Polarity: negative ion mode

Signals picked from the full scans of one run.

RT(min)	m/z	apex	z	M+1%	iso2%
4.39	340.845	2.6e1	-	-	-
4.39	137.002	2.5e1	-	-	-
4.39	594.129	2.3e1	-	-	-
4.39	446.662	2.3e1	-	-	-
4.39	314.772	1.5e1	-	-	-
4.39	187.882	1.3e1	-	-	-
4.39	430.791	1.3e1	-	-	-
4.40	140.895	2.5e1	-	-	-
4.40	363.705	2.5e1	-	-	-
4.40	115.915	8.1e0	-	-	-
4.42	301.781	3.5e1	-	-	-
4.42	190.884	2.4e1	-	-	-
4.42	429.782	2.3e1	-	-	-
4.42	506.592	2.0e1	-	-	-
4.42	418.779	1.6e1	-	-	-
4.42	101.962	1.3e1	-	-	-
4.44	299.775	3.5e1	-	-	-
4.44	359.707	2.0e1	-	-	-
4.44	357.703	1.3e1	-	-	-
4.46	366.727	2.6e1	-	-	-
4.46	202.887	2.3e1	-	-	-
4.46	340.848	2.1e1	-	-	-
4.46	443.672	2.0e1	-	-	-
4.47	242.852	3.2e1	-	-	-
4.47	534.694	1.5e1	-	-	-
4.49	298.781	3.2e1	-	-	-
4.49	145.893	2.5e1	-	-	-
4.51	310.770	2.8e1	-	-	-
4.52	220.822	2.7e1	-	-	-
4.64	636.579	1.2e1	-	-	-
4.66	250.933	3.1e1	-	-	-
4.66	363.710	3.1e1	-	-	-
4.66	401.792	1.8e1	-	-	-
4.66	102.932	1.7e1	-	-	-
4.66	442.664	1.6e1	-	-	-
4.68	143.893	3.0e1	-	-	-
4.68	247.934	2.2e1	-	-	-
4.68	145.891	1.9e1	-	-	-
4.68	217.819	1.4e1	-	-	-
4.68	187.884	1.4e1	-	-	-
4.68	174.892	1.2e1	-	-	-
4.69	301.776	3.6e1	-	-	-
4.69	240.860	3.3e1	-	-	-
4.69	246.925	2.9e1	-	-	-
4.69	142.890	2.2e1	-	-	-
4.69	116.923	1.7e1	-	-	-
4.71	244.847	2.6e1	-	-	-
4.71	492.711	2.6e1	-	-	-
4.71	445.675	2.2e1	-	-	-
4.71	531.694	2.1e1	-	-	-
4.71	448.661	1.9e1	-	-	-
4.71	148.893	1.8e1	-	-	-
4.73	202.887	2.8e1	-	-	-
4.73	218.820	2.0e1	-	-	-
4.74	452.653	1.5e1	-	-	-
4.74	513.595	1.0e1	-	-	-
4.74	233.814	8.6e0	-	-	-
4.76	429.786	2.4e1	-	-	-
4.76	166.882	1.8e1	-	-	-
4.76	178.839	1.0e1	-	-	-
4.78	246.929	3.1e1	-	-	-
4.85	163.033	3.5e1	-	-	-
4.85	1256.931	3.0e1	-	-	-
4.86	184.884	3.4e1	-	-	-
4.86	214.895	3.3e1	-	-	-
4.88	1532.020	3.3e1	-	-	-
4.90	617.029	2.6e1	-	-	-
4.91	248.931	3.4e1	-	-	-
4.93	398.982	3.0e1	-	-	-
5.02	237.868	1.6e1	-	-	-
5.07	310.771	3.4e1	-	-	-
5.07	202.887	2.9e1	-	-	-
5.07	137.003	2.8e1	-	-	-
5.07	220.822	2.7e1	-	-	-
5.07	506.606	1.8e1	-	-	-
5.08	364.716	2.9e1	-	-	-
5.08	250.932	2.9e1	-	-	-
5.08	102.957	1.5e1	-	-	-
5.10	238.855	2.1e1	-	-	-
5.10	101.963	1.5e1	-	-	-
5.12	301.776	3.2e1	-	-	-
5.12	148.893	1.8e1	-	-	-
5.12	187.883	1.5e1	-	-	-
5.14	429.788	2.2e1	-	-	-
5.14	448.663	2.1e1	-	-	-
5.14	218.820	2.0e1	-	-	-
5.14	214.826	1.6e1	-	-	-
5.15	246.852	2.3e1	-	-	-
5.15	247.933	1.6e1	-	-	-
5.15	505.602	1.1e1	-	-	-
5.17	296.785	3.0e1	-	-	-
5.17	453.662	2.0e1	-	-	-
5.17	271.853	9.6e0	-	-	-
5.19	344.836	2.3e1	-	-	-
5.19	401.794	1.9e1	-	-	-
5.19	234.864	1.9e1	-	-	-
5.19	187.878	1.4e1	-	-	-
5.19	256.818	1.4e1	-	-	-
5.20	496.706	1.5e1	-	-	-
5.20	542.703	1.5e1	-	-	-
5.22	298.789	3.2e1	-	-	-
5.22	214.822	1.6e1	-	-	-
5.24	442.689	2.0e1	-	-	-
5.24	158.931	1.2e1	-	-	-
5.27	244.848	2.8e1	-	-	-
5.27	360.715	2.6e1	-	-	-
5.27	568.695	1.4e1	-	-	-
5.27	534.684	1.2e1	-	-	-
5.27	237.858	1.1e1	-	-	-
5.29	437.653	1.1e1	-	-	-
5.31	102.932	1.9e1	-	-	-
5.31	217.815	1.3e1	-	-	-
5.32	246.845	3.5e1	-	-	-
5.32	145.893	2.4e1	-	-	-
5.32	822.297	1.3e1	-	-	-
5.34	361.703	2.0e1	-	-	-
5.34	102.960	1.5e1	-	-	-
5.36	418.783	2.0e1	-	-	-
5.37	492.721	1.6e1	-	-	-
5.37	176.852	8.6e0	-	-	-
5.39	143.894	2.8e1	-	-	-
5.41	301.777	3.4e1	-	-	-
5.41	363.711	3.0e1	-	-	-
5.41	429.781	2.6e1	-	-	-
5.41	220.822	2.3e1	-	-	-
5.41	174.891	1.6e1	-	-	-
5.41	594.563	1.5e1	-	-	-
5.41	316.859	1.4e1	-	-	-
5.41	200.884	1.3e1	-	-	-
5.41	357.706	1.2e1	-	-	-
5.42	144.890	3.5e1	-	-	-
5.42	148.897	3.0e1	-	-	-
5.42	368.717	2.1e1	-	-	-
5.42	234.862	1.7e1	-	-	-
5.44	270.851	2.8e1	-	-	-
5.44	360.706	2.3e1	-	-	-
5.44	243.846	2.0e1	-	-	-
5.44	449.663	1.5e1	-	-	-
5.44	538.696	1.4e1	-	-	-
5.44	651.622	1.2e1	-	-	-
5.46	142.891	2.5e1	-	-	-
5.46	243.853	1.9e1	-	-	-
5.46	375.695	1.8e1	-	-	-
5.46	401.798	1.6e1	-	-	-
5.46	294.794	1.4e1	-	-	-
5.48	116.924	2.4e1	-	-	-
5.48	312.761	1.6e1	-	-	-
5.48	188.882	1.6e1	-	-	-
5.49	246.842	2.6e1	-	-	-
5.49	452.652	1.9e1	-	-	-
5.49	503.714	1.5e1	-	-	-
5.51	148.895	2.0e1	-	-	-
5.51	223.047	1.3e1	-	-	-
5.53	446.668	2.8e1	-	-	-
5.53	359.706	2.3e1	-	-	-
5.53	180.932	1.2e1	-	-	-
5.54	166.885	2.0e1	-	-	-
5.54	638.596	2.0e1	-	-	-
5.54	189.878	1.2e1	-	-	-
5.54	271.852	8.0e0	-	-	-
5.56	361.707	2.6e1	-	-	-
5.56	250.929	2.2e1	-	-	-
5.56	401.786	1.5e1	-	-	-
5.58	248.928	3.3e1	-	-	-
5.58	190.881	2.5e1	-	-	-
5.58	244.848	2.3e1	-	-	-
5.58	237.862	1.7e1	-	-	-
5.58	367.723	1.5e1	-	-	-
5.58	449.650	1.4e1	-	-	-
5.58	206.865	1.2e1	-	-	-
5.58	123.963	1.0e1	-	-	-
5.60	202.886	3.0e1	-	-	-
5.60	392.798	1.6e1	-	-	-
5.60	188.878	1.6e1	-	-	-
5.61	366.714	2.7e1	-	-	-
5.61	297.797	1.7e1	-	-	-
5.61	396.813	1.0e1	-	-	-
5.63	261.820	1.4e1	-	-	-
5.63	464.736	1.3e1	-	-	-
5.65	298.780	2.9e1	-	-	-
5.65	299.777	2.7e1	-	-	-
5.66	496.720	1.8e1	-	-	-
5.68	632.575	2.1e1	-	-	-
5.70	429.778	2.6e1	-	-	-
5.70	296.782	2.5e1	-	-	-
5.70	220.817	2.3e1	-	-	-
5.70	492.085	1.8e1	-	-	-
5.71	242.855	3.4e1	-	-	-
5.71	360.711	2.9e1	-	-	-
5.71	243.852	2.1e1	-	-	-
5.71	314.762	1.6e1	-	-	-
5.71	186.883	1.3e1	-	-	-
5.71	241.855	1.3e1	-	-	-
5.73	301.777	3.3e1	-	-	-
5.73	116.923	2.5e1	-	-	-
5.73	236.857	2.1e1	-	-	-
5.73	578.151	1.3e1	-	-	-
5.73	505.696	1.3e1	-	-	-
5.75	270.856	3.3e1	-	-	-
5.75	401.794	1.9e1	-	-	-
